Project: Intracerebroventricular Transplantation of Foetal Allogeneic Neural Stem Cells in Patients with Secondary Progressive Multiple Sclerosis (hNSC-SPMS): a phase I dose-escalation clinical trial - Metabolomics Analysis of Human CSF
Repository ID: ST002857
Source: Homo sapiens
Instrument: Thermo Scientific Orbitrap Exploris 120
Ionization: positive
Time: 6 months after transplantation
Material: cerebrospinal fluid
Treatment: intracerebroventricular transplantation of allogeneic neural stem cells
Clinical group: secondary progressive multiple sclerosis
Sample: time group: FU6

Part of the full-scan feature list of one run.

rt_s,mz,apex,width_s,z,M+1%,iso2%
229,122.5249,6.4e5,1,-,-,-
229,420.2899,6.2e5,3,2,49,-
229,132.9551,6.1e5,2,-,-,-
229,72.9906,5.6e5,2,-,-,-
229,139.0410,4.5e5,3,-,-,-
229,346.9008,4.4e5,2,-,-,-
229,315.8903,4.4e5,1,-,-,-
229,113.5185,4.2e5,1,-,-,-
229,333.0474,3.6e5,4,-,-,-
229,317.8894,3.4e5,1,-,-,-
229,408.0659,3.3e5,2,-,-,-
229,239.2370,3.2e5,5,-,-,-
229,114.5158,3.0e5,2,-,-,-
229,201.9909,2.8e5,7,-,-,-
229,117.0154,2.8e5,2,-,-,-
229,81.9959,2.7e5,2,-,-,-
229,154.4857,2.5e5,2,-,-,-
229,418.7481,2.4e5,2,-,-,-
229,119.5139,2.2e5,6,-,-,-
229,133.9747,2.2e5,7,-,-,-
229,166.9907,2.2e5,7,-,-,-
229,398.3405,2.2e5,3,-,-,-
229,413.2667,2.0e5,4,-,-,-
229,121.0234,2.0e5,1,-,-,-
229,74.9884,1.9e5,2,-,-,-
229,425.7742,1.7e5,4,-,-,-
229,334.9141,1.6e5,2,-,-,-
229,279.9003,1.2e5,2,-,-,-
229,200.0004,8.1e5,4,-,-,-
229,94.0056,7.6e5,2,-,-,-
229,760.5856,6.5e5,5,1,52,-
229,178.9907,6.5e5,7,-,-,-
229,123.9549,6.4e5,2,-,-,-
229,169.9602,6.0e5,2,-,-,-
229,162.9844,5.7e5,2,-,-,-
229,95.0041,5.1e5,1,-,-,-
229,344.9037,4.8e5,1,-,-,-
229,248.1475,4.6e5,4,-,-,-
229,174.9827,4.6e5,2,-,-,-
229,116.5167,4.4e5,3,-,-,-
229,134.9539,4.2e5,2,-,-,-
229,157.9738,3.9e5,5,-,-,-
229,169.9773,3.8e5,5,-,-,-
229,148.9688,3.4e5,2,-,-,-
229,186.0003,2.9e5,2,-,-,-
229,96.0036,2.8e5,2,-,-,-
229,105.0088,2.7e5,2,-,-,-
229,435.3070,2.7e5,3,-,-,-
229,399.7641,2.6e5,3,-,-,-
229,131.0219,2.6e5,5,-,-,-
229,296.5381,2.5e5,7,-,-,-
229,310.9104,2.4e5,1,-,-,-
229,297.0368,2.3e5,3,-,-,-
229,129.9790,2.2e5,8,-,-,-
229,187.9975,2.0e5,3,-,-,-
229,150.9656,1.9e5,1,-,-,-
229,535.1703,1.9e5,3,-,-,-
229,334.0468,1.7e5,5,-,-,-
229,702.2140,1.7e5,11,-,-,-
229,91.0277,1.4e5,2,-,-,-
230,234.1319,7.6e5,6,-,-,-
230,131.0350,7.6e5,2,-,-,-
230,95.0030,5.0e5,3,-,-,-
230,164.9813,4.5e5,2,-,-,-
230,133.5301,4.3e5,3,-,-,-
230,129.5357,4.1e5,5,-,-,-
230,421.7661,4.1e5,2,-,-,-
230,125.9537,4.0e5,3,-,-,-
230,120.0256,4.0e5,3,-,-,-
230,177.9812,3.3e5,3,-,-,-
230,107.5175,3.1e5,4,-,-,-
230,217.0071,2.9e5,1,-,-,-
230,165.9828,2.5e5,10,-,-,-
230,119.5157,2.2e5,7,-,-,-
230,128.9508,2.2e5,4,-,-,-
230,160.9696,1.8e5,3,-,-,-
230,813.6202,1.5e5,4,-,-,-
230,104.0083,7.2e5,2,-,-,-
230,119.5230,5.2e5,7,-,-,-
230,183.9822,4.5e5,5,-,-,-
230,259.0286,3.8e5,6,-,-,-
230,125.9643,2.9e5,8,-,-,-
230,83.0375,2.7e5,4,-,-,-
230,166.9801,2.6e5,2,-,-,-
230,78.5000,2.2e5,4,-,-,-
230,131.0330,2.2e5,5,-,-,-
230,668.1778,2.1e5,3,-,-,-
230,82.9944,2.1e5,1,-,-,-
230,96.5149,2.1e5,7,-,-,-
230,415.8144,1.9e5,2,-,-,-
230,427.2972,1.7e5,3,-,-,-
230,206.0176,1.7e5,4,-,-,-
230,119.5174,1.3e5,5,-,-,-
230,105.5201,7.2e5,6,-,-,-
230,149.9880,7.1e5,7,-,-,-
230,98.0162,5.7e5,4,-,-,-
230,188.0004,5.4e5,6,-,-,-
230,175.4917,4.2e5,4,-,-,-
230,155.9873,3.3e5,6,-,-,-
230,407.8197,2.8e5,5,-,-,-
230,96.9609,2.7e5,5,-,-,-
230,161.4944,2.3e5,5,-,-,-
230,429.0889,2.1e5,10,-,-,-
230,155.9745,2.1e5,7,-,-,-
230,153.9983,2.0e5,2,-,-,-
230,193.5039,1.9e5,7,-,-,-
230,224.9918,1.7e5,5,-,-,-
230,160.9644,1.5e5,3,-,-,-
230,270.1061,1.5e5,4,-,-,-
230,428.2691,1.4e5,1,-,-,-
230,302.9162,4.6e5,6,-,-,-
230,122.9639,3.6e5,4,-,-,-
230,333.5477,3.1e5,4,-,-,-
230,251.9346,1.7e5,6,-,-,-
230,127.9795,1.7e5,5,-,-,-
231,107.0199,7.0e5,4,-,-,-
231,105.0164,4.2e5,6,-,-,-
231,67.9958,2.8e5,4,-,-,-
231,172.9906,1.6e5,5,-,-,-
231,355.8765,1.2e5,2,-,-,-
231,222.0325,1.0e5,1,-,-,-
231,125.5296,3.1e5,6,-,-,-
231,300.0551,2.9e5,6,-,-,-
231,119.0271,2.3e5,4,-,-,-
231,254.6452,2.1e5,3,-,-,-
231,556.1728,2.1e5,34,-,-,-
231,327.2531,1.4e5,23,-,-,-
231,200.9957,4.7e5,5,-,-,-
231,248.6493,1.9e5,3,-,-,-
231,127.9722,1.7e5,6,-,-,-
231,119.0295,5.4e5,4,-,-,-
231,108.0231,3.9e5,8,-,-,-
231,72.9372,1.8e5,5,-,-,-
231,147.9705,1.5e5,2,-,-,-
231,466.1289,1.2e5,2,-,-,-
231,190.0714,1.0e5,2,-,-,-
232,147.0309,7.8e5,8,-,-,-
232,137.0375,2.9e5,4,-,-,-
232,594.1585,2.9e5,23,-,-,-
232,168.9987,2.4e5,6,-,-,-
232,456.1683,2.2e5,7,-,-,-
232,84.0809,2.0e5,6,-,-,-
232,169.0059,2.0e5,5,-,-,-
232,96.0110,1.6e5,2,-,-,-
232,173.0301,5.1e5,11,-,-,-
232,132.9751,1.4e5,3,-,-,-
232,117.0262,1.4e5,6,-,-,-
232,154.9669,4.9e5,8,-,-,-
232,115.5174,1.7e5,3,-,-,-
232,611.1686,1.5e5,4,-,-,-
232,150.9881,1.1e5,2,-,-,-
232,160.9837,9.9e4,2,-,-,-
233,108.0151,4.2e5,2,-,-,-
233,181.9960,4.0e5,6,-,-,-
233,107.0200,3.5e5,5,-,-,-
233,83.0605,2.4e5,4,-,-,-
233,249.9390,3.3e5,5,-,-,-
233,110.0090,2.0e5,5,-,-,-
233,196.9936,1.5e5,8,-,-,-
233,69.4951,1.4e5,2,-,-,-
233,521.1356,3.7e5,23,-,-,-
233,903.2226,2.2e5,1,-,-,-
233,193.9890,2.1e5,8,-,-,-
233,203.0811,2.7e5,4,-,-,-
233,89.0109,2.1e5,4,-,-,-
233,903.2998,2.0e5,2,-,-,-
233,261.4653,1.4e5,5,-,-,-
234,318.8867,4.1e5,4,-,-,-
234,954.4795,2.1e5,3,-,-,-
234,954.8348,1.9e5,3,-,-,-
234,213.9829,1.7e5,2,-,-,-
234,299.0617,1.4e5,3,-,-,-
234,199.0294,1.4e5,2,-,-,-
234,891.7130,4.8e5,1,-,-,-
234,891.7792,3.3e5,3,-,-,-
234,115.5221,1.4e5,6,-,-,-
234,165.9941,1.3e5,9,-,-,-
234,130.1591,1.2e5,2,-,-,-
234,890.3119,4.4e5,1,-,-,-
234,174.9534,4.3e5,3,-,-,-
234,836.1058,3.2e5,1,-,-,-
234,891.5802,3.0e5,6,-,-,-
234,955.4069,1.8e5,2,-,-,-
234,131.9299,1.7e5,7,-,-,-
234,83.5359,1.2e5,4,-,-,-
234,955.3340,3.7e5,3,-,-,-
234,113.5176,1.8e5,14,-,-,-
234,123.0405,1.1e5,10,-,-,-
235,955.2640,4.7e5,2,-,-,-
235,891.3115,4.1e5,2,3,108,-
235,150.0142,3.0e5,12,-,-,-
235,890.7121,2.5e5,3,-,-,-
235,835.7950,2.0e5,2,-,-,-
235,953.9783,1.8e5,3,-,-,-
235,169.9602,1.1e5,4,-,-,-
235,147.9837,1.1e5,9,-,-,-
235,891.9139,1.7e5,3,-,-,-
235,247.9434,9.0e4,2,-,-,-
235,786.8063,3.7e5,4,-,-,-
235,955.1211,3.3e5,2,-,-,-
235,132.0037,2.7e5,10,-,-,-
235,138.4800,2.5e5,6,-,-,-
235,834.9194,2.5e5,3,-,-,-
235,954.9756,2.4e5,3,-,-,-
235,835.7315,2.3e5,6,-,-,-
235,282.9104,2.2e5,4,-,-,-
235,890.7812,1.6e5,4,-,-,-
235,835.9187,4.4e5,2,-,-,-
235,891.5135,3.9e5,4,-,-,-
235,955.0485,2.8e5,5,-,-,-
235,891.3786,2.4e5,4,-,-,-
235,786.6888,2.2e5,2,-,-,-
235,785.7467,2.1e5,2,1,76,-
235,448.1177,1.5e5,2,-,-,-
236,890.2464,1.9e5,4,3,198,-
236,835.6045,1.7e5,3,-,-,-
236,247.4679,9.9e4,3,-,-,-
236,340.2848,8.2e4,3,-,-,-
236,835.0441,2.9e5,1,-,-,-
236,595.1558,1.9e5,14,-,-,-
236,891.8479,2.6e5,4,-,-,-
236,835.6657,1.8e5,5,-,-,-
236,522.1364,1.3e5,9,-,-,-
236,114.0551,1.0e5,2,-,-,-
236,137.0375,1.0e5,2,-,-,-
237,890.4467,2.3e5,2,-,-,-
237,786.8637,1.4e5,2,-,-,-
237,575.1056,1.2e5,6,-,-,-
237,669.1755,1.0e5,1,-,-,-
237,835.8563,3.1e5,5,-,-,-
237,835.9817,2.9e5,5,-,-,-
237,94.5469,9.8e4,8,-,-,-
237,78.9990,9.4e4,8,-,-,-
237,535.1705,7.9e4,7,-,-,-
237,834.8565,3.0e5,2,-,-,-
237,953.8329,1.8e5,4,-,-,-
237,203.0855,1.4e5,2,-,-,-
237,954.1197,1.4e5,2,-,-,-
237,98.0157,1.3e5,4,-,-,-
237,112.5197,4.4e5,4,-,-,-
237,140.9618,9.2e4,6,-,-,-
238,891.4454,3.9e5,4,-,-,-
238,955.1922,3.0e5,2,-,-,-
238,892.9765,1.7e5,3,-,-,-
238,83.5360,1.0e5,7,-,-,-
238,120.0256,1.0e5,4,-,-,-
238,835.7949,2.5e5,3,-,-,-
238,953.9772,2.1e5,1,-,-,-
238,836.1065,1.8e5,3,-,-,-
238,947.6886,1.2e5,3,-,-,-
238,164.9813,9.0e4,2,-,-,-
238,338.3419,8.4e4,4,-,-,-
238,191.0012,7.2e4,9,-,-,-
238,835.0438,1.7e5,2,-,-,-
238,953.7629,1.7e5,2,-,-,-
238,190.0714,1.0e5,20,-,-,-
238,148.0185,9.0e4,2,-,-,-
238,835.1073,1.8e5,1,-,-,-
238,786.6892,1.8e5,2,-,-,-
238,80.0495,6.5e4,4,-,-,-
239,955.1206,1.7e5,4,-,-,-
239,631.1927,8.3e4,12,-,-,-
239,140.0683,1.5e5,12,-,-,-
239,649.1248,9.9e4,4,-,-,-
239,741.1959,9.9e4,5,-,-,-
239,835.2322,8.0e4,1,-,-,-
239,344.2150,7.6e4,2,-,-,-
239,160.0056,6.3e4,2,-,-,-
239,786.9251,1.5e5,7,-,-,-
239,92.5036,8.6e4,3,-,-,-
239,891.2449,8.0e4,2,-,-,-
239,91.0277,6.4e4,2,-,-,-
240,119.0294,1.7e5,3,-,-,-
240,98.0162,1.3e5,5,-,-,-
240,224.0117,7.3e4,2,-,-,-
240,261.4653,6.4e4,5,-,-,-
240,155.9873,7.5e4,2,-,-,-
240,503.1079,6.7e4,9,-,-,-
240,890.7789,6.2e4,2,-,-,-
240,895.1755,5.7e4,2,-,-,-
240,91.0087,8.1e4,5,-,-,-
241,954.5495,6.2e4,3,-,-,-
241,333.5477,5.4e4,3,-,-,-
241,112.5197,2.8e5,2,-,-,-
241,954.9776,9.8e4,4,-,-,-
241,104.0084,7.0e4,1,-,-,-
241,271.9166,7.0e4,2,-,-,-
241,139.0410,6.0e4,8,-,-,-
241,93.0042,1.6e5,16,-,-,-
241,94.0036,8.9e4,12,-,-,-
241,241.2163,5.0e4,2,-,-,-
241,267.2683,4.3e4,4,-,-,-
241,610.1848,8.7e4,6,-,-,-
241,160.0055,5.0e4,2,-,-,-
242,145.0353,2.9e5,27,-,-,-
242,596.1559,7.0e4,11,-,-,-
242,95.0031,5.4e4,4,-,-,-
242,99.5150,7.9e4,2,-,-,-
242,131.9299,6.3e4,11,-,-,-
242,94.0056,4.9e4,2,-,-,-
242,119.0294,1.2e5,1,-,-,-
242,411.0939,7.2e4,17,-,-,-
242,221.0346,6.8e4,10,-,-,-
243,285.8937,5.6e4,3,-,-,-
243,119.5171,4.7e4,2,-,-,-
243,143.9969,5.7e4,15,-,-,-
243,562.1296,5.1e4,4,-,-,-
243,373.1046,8.3e4,28,-,-,-
243,242.9825,8.2e4,14,-,-,-
243,101.0118,8.0e4,4,-,-,-
243,164.9813,4.8e4,2,-,-,-
243,112.5197,2.5e5,7,-,-,-
243,119.0294,1.2e5,1,-,-,-
243,100.1124,5.4e4,5,-,-,-
243,430.0889,3.9e4,2,-,-,-
244,340.2847,7.8e4,7,-,-,-
244,271.9165,6.5e4,2,-,-,-
244,234.6338,5.8e4,2,-,-,-
244,156.1019,4.0e4,31,-,-,-
244,391.1087,5.3e4,2,-,-,-
244,102.0096,1.3e5,16,-,-,-
244,147.9705,1.0e5,11,-,-,-
244,102.5529,4.8e4,11,-,-,-
244,172.9906,4.5e4,5,-,-,-
244,120.0890,4.5e4,3,-,-,-
244,116.9621,4.4e4,31,-,-,-
244,172.9959,4.3e4,2,-,-,-
244,128.9044,4.0e4,2,-,-,-
245,119.0294,1.2e5,3,-,-,-
245,537.1662,6.3e4,11,-,-,-
245,110.0089,4.9e4,6,-,-,-
245,263.2369,4.5e4,3,-,-,-
245,297.0371,4.3e4,4,-,-,-
245,68.9935,4.4e5,5,-,-,-
245,187.9591,5.3e4,4,-,-,-
245,257.2668,4.3e4,2,-,-,-
245,225.2213,4.1e4,5,-,-,-
245,104.0305,4.0e4,3,-,-,-
245,122.0194,5.3e4,10,-,-,-
245,99.0443,4.8e4,3,-,-,-
245,196.9936,4.7e4,11,-,-,-
245,174.9567,4.2e4,2,-,-,-
246,201.9835,6.4e4,12,-,-,-
246,669.1559,4.4e4,1,-,-,-
246,193.5039,4.3e4,2,-,-,-
246,98.0160,7.9e4,5,-,-,-
246,261.4653,3.9e4,6,-,-,-
247,110.5416,9.1e4,11,-,-,-
247,173.9886,8.4e4,16,-,-,-
247,109.5155,4.1e4,2,-,-,-
247,156.9906,3.3e5,11,-,-,-
247,119.0294,8.3e4,2,-,-,-
247,132.0352,5.0e4,4,-,-,-
247,117.9347,4.8e4,20,-,-,-
248,224.1281,4.8e4,14,-,-,-
248,74.0600,4.4e4,9,-,-,-
248,294.8629,5.0e4,26,-,-,-
248,87.0806,4.8e4,5,-,-,-
248,375.0950,4.6e4,2,-,-,-
249,299.9127,7.5e4,13,-,-,-
249,476.3220,6.1e4,4,-,-,-
249,217.9985,5.8e4,13,-,-,-
249,467.1247,4.8e4,5,-,-,-
249,297.0370,4.0e4,2,-,-,-
249,304.8915,9.5e4,28,-,-,-
249,120.0259,4.0e4,4,-,-,-
249,98.0161,5.4e4,2,-,-,-
249,153.9934,4.3e4,2,-,-,-
249,98.0602,4.3e4,2,-,-,-
250,112.5197,1.6e5,3,-,-,-
250,267.2682,5.6e4,13,-,-,-
250,119.0294,8.3e4,1,-,-,-
250,704.2119,4.6e4,21,-,-,-
250,104.0708,4.1e4,10,-,-,-
250,343.2480,5.2e4,9,-,-,-
251,197.9925,5.8e4,19,-,-,-
251,113.0711,4.5e4,14,-,-,-
251,98.0162,6.4e4,3,-,-,-
251,239.1490,4.2e4,2,-,-,-
251,155.0703,4.0e4,9,-,-,-
252,119.0295,9.5e4,3,-,-,-
252,169.9976,6.3e4,20,-,-,-
252,101.0118,5.2e4,9,-,-,-
252,112.5197,1.5e5,3,-,-,-
252,83.0388,4.2e4,5,-,-,-
253,157.9738,4.0e4,25,-,-,-
253,227.9828,9.5e4,19,-,-,-
253,201.0083,4.0e4,3,-,-,-
253,107.5175,5.7e4,3,-,-,-
253,612.1684,4.3e4,8,-,-,-
254,119.0294,6.8e4,1,-,-,-
254,584.2053,4.7e4,5,-,-,-
255,98.0159,4.9e4,2,-,-,-
256,119.0294,7.2e4,2,-,-,-
257,74.0600,4.4e4,10,-,-,-
257,113.0294,4.0e4,7,-,-,-
257,217.0032,4.8e4,18,-,-,-
258,172.9960,4.7e4,7,-,-,-
258,119.0293,6.8e4,2,-,-,-
259,119.0293,6.6e4,1,-,-,-
